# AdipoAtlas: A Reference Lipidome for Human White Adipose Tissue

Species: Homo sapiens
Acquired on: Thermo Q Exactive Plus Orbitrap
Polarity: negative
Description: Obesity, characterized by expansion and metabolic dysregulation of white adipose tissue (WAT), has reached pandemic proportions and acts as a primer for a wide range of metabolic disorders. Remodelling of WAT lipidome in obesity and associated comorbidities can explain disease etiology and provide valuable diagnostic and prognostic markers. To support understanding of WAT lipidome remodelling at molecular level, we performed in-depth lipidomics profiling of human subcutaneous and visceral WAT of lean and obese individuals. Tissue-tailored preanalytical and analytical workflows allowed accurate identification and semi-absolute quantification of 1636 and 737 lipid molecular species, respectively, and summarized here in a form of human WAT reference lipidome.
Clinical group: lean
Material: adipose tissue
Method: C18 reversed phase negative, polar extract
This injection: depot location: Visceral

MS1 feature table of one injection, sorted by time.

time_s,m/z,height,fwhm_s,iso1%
591,544.295,4.1e4,9,-
593,421.245,2.4e5,9,23
593,519.143,6.6e4,10,24
593,139.040,3.6e4,11,-
599,323.220,3.4e4,9,-
599,384.161,1.2e5,10,12
599,467.338,5.6e4,8,34
599,355.158,4.1e4,9,-
600,559.295,4.4e4,9,-
600,417.207,3.8e4,9,-
600,725.128,3.5e4,11,-
601,589.153,8.8e4,10,-
601,453.178,7.5e4,9,-
601,389.212,6.8e4,8,22
601,385.191,6.3e4,9,-
601,437.201,5.5e4,10,-
601,374.132,3.6e4,8,-
602,521.166,6.8e4,8,21
603,657.141,4.8e4,10,-
604,294.953,1.3e5,4,-
604,437.240,1.2e5,10,30
604,255.233,2.9e5,12,19
604,369.213,3.7e4,9,-
605,313.078,4.4e4,8,-
606,488.410,4.6e4,3,48
607,134.865,1.1e6,6,-
607,602.373,7.4e5,10,37
607,146.961,1.8e5,526,-
607,159.975,1.7e5,27,10
607,294.953,8.8e4,6,-
607,156.981,7.4e4,27,-
607,587.312,3.5e4,9,-
608,100.933,6.9e5,16,-
608,443.393,4.4e5,8,-
608,556.383,4.1e5,10,34
608,488.414,1.0e5,8,-
608,532.421,6.1e4,10,-
608,558.359,5.0e4,9,-
608,600.378,4.7e4,8,31
608,525.313,4.4e4,5,-
608,630.327,3.6e4,9,46
608,478.348,3.3e4,9,-
609,893.773,7.4e4,6,53
609,122.101,5.4e4,8,-
609,467.390,4.7e4,11,-
610,134.865,1.1e6,5,-
610,468.386,2.0e5,11,27
610,479.194,1.4e5,11,31
610,547.181,1.3e5,12,-
610,615.168,1.0e5,15,-
610,101.934,9.3e4,24,-
610,463.216,6.3e4,15,-
610,444.397,5.9e4,8,-
610,540.357,5.3e4,9,-
610,160.974,5.1e4,24,-
610,449.364,5.0e4,9,41
610,683.156,5.0e4,16,-
610,553.198,3.8e4,12,41
610,560.326,3.7e4,10,-
610,531.204,3.6e4,11,-
611,411.206,1.8e5,10,29
611,417.223,6.8e4,9,-
611,117.019,5.8e4,49,-
612,349.236,7.1e4,11,25
612,395.229,6.9e4,11,-
612,327.254,5.5e4,10,22
612,724.646,5.1e4,8,-
612,485.211,3.8e4,10,41
612,599.191,3.3e4,17,-
612,621.186,3.2e4,9,-
613,488.415,1.2e5,6,25
613,381.174,5.0e4,11,-
613,646.427,4.7e4,7,55
613,504.363,3.8e4,9,-
613,548.185,3.7e4,12,-
613,204.124,3.6e4,25,-
613,429.179,3.3e4,10,-
613,100.933,6.1e5,43,-
614,400.147,3.3e4,13,-
614,444.369,2.8e5,9,27
614,415.228,4.3e4,13,-
614,434.340,3.9e4,10,33
618,410.176,9.1e4,15,-
619,440.374,4.6e4,9,25
623,497.308,7.5e4,9,39
626,225.897,4.6e4,89,-
626,126.881,3.4e4,92,-
626,258.916,3.6e4,81,-
630,180.900,5.3e4,93,-
630,234.912,4.8e4,111,-
631,170.871,4.0e4,90,-
634,160.842,3.8e4,87,-
634,316.887,8.9e4,284,-
635,164.927,2.7e5,776,-
637,178.978,4.7e5,92,-
641,394.891,1.2e5,110,-
641,435.224,3.8e4,7,-
642,162.839,4.0e4,87,-
643,407.317,4.0e4,10,-
645,173.926,5.7e4,110,-
647,172.958,5.8e4,7,-
648,134.865,1.1e6,95,-
648,465.304,4.9e5,10,30
648,425.306,9.5e4,11,30
648,533.292,8.8e4,10,33
648,256.955,8.8e4,54,-
648,947.589,4.4e4,9,58
648,505.335,4.3e4,12,42
648,451.343,1.4e5,18,26
648,601.279,3.3e4,9,-
651,545.226,5.0e4,10,34
652,304.914,2.3e5,112,-
653,383.317,9.8e4,9,-
653,396.891,5.9e4,108,-
653,439.322,3.5e4,11,-
654,244.888,5.7e4,121,-
654,524.850,3.3e4,106,-
654,708.826,3.4e4,24,-
655,459.327,6.7e4,9,36
657,217.865,3.7e4,60,-
657,121.944,3.7e4,86,-
659,197.963,6.3e4,109,-
660,531.883,3.4e4,88,-
661,158.978,6.1e5,9,-
661,462.879,7.4e4,110,-
661,236.759,3.4e4,58,-
661,493.353,1.5e5,9,36
663,169.833,4.4e4,84,-
666,438.874,4.7e4,89,-
666,170.833,4.4e4,88,-
667,302.899,5.4e4,108,-
667,384.863,3.3e4,108,-
667,134.866,3.2e5,11,-
669,298.887,4.6e4,110,-
672,625.383,4.9e4,9,-
673,443.247,3.4e4,10,-
674,191.946,1.1e5,117,-
674,502.411,9.3e4,9,33
674,239.949,4.4e4,88,-
675,364.877,3.7e4,110,-
675,436.877,1.3e5,108,-
675,364.938,5.4e4,109,-
676,134.866,3.1e5,5,-
676,401.925,5.4e4,110,-
679,119.947,9.5e4,114,-
681,206.973,3.4e5,111,-
682,230.766,1.2e5,93,-
682,296.890,6.9e4,109,-
683,215.868,5.4e4,87,-
683,167.837,4.2e4,88,-
685,479.320,1.0e5,10,28
686,509.330,5.5e4,8,35
688,310.931,7.8e5,86,-
688,158.978,6.0e5,13,-
688,232.764,1.4e5,63,-
688,370.887,7.3e4,108,-
688,326.903,6.2e4,111,-
688,453.926,4.3e4,110,-
689,469.913,4.1e4,59,-
690,368.889,2.1e5,109,7
690,506.861,4.3e4,105,-
690,243.953,5.0e4,85,-
691,498.847,3.7e4,103,-
691,537.900,3.4e4,77,-
691,146.966,1.3e5,88,-
693,430.860,3.4e4,106,-
696,646.856,4.8e4,80,-
696,134.866,3.2e5,5,-
696,216.937,6.3e4,107,-
696,284.925,5.1e4,90,-
696,363.941,4.4e4,77,-
697,358.861,3.5e4,108,-
698,513.253,3.4e5,9,27
698,442.894,1.5e5,110,-
698,308.916,1.1e5,113,-
698,259.934,5.9e4,111,-
700,395.908,5.4e4,108,-
700,566.903,5.0e4,92,-
700,380.863,3.8e4,101,-
700,265.951,4.9e4,110,-
701,362.941,3.4e5,108,-
701,376.903,6.5e4,110,-
701,402.885,6.1e4,107,-
701,327.921,5.0e4,109,-
701,570.847,3.4e4,29,-
701,440.889,2.2e5,108,-
701,572.851,8.9e4,107,-
702,288.936,1.2e5,93,-
702,234.761,9.4e4,93,-
702,352.912,7.0e4,107,-
702,492.899,7.0e4,106,-
702,227.967,6.5e4,110,-
702,356.924,6.2e4,108,-
702,354.909,3.6e4,106,-
702,148.950,5.8e4,113,-
703,378.918,9.4e5,110,-
703,158.978,6.5e5,27,-
703,446.906,5.3e5,108,-
703,232.915,1.5e5,114,-
703,463.896,4.0e4,107,-
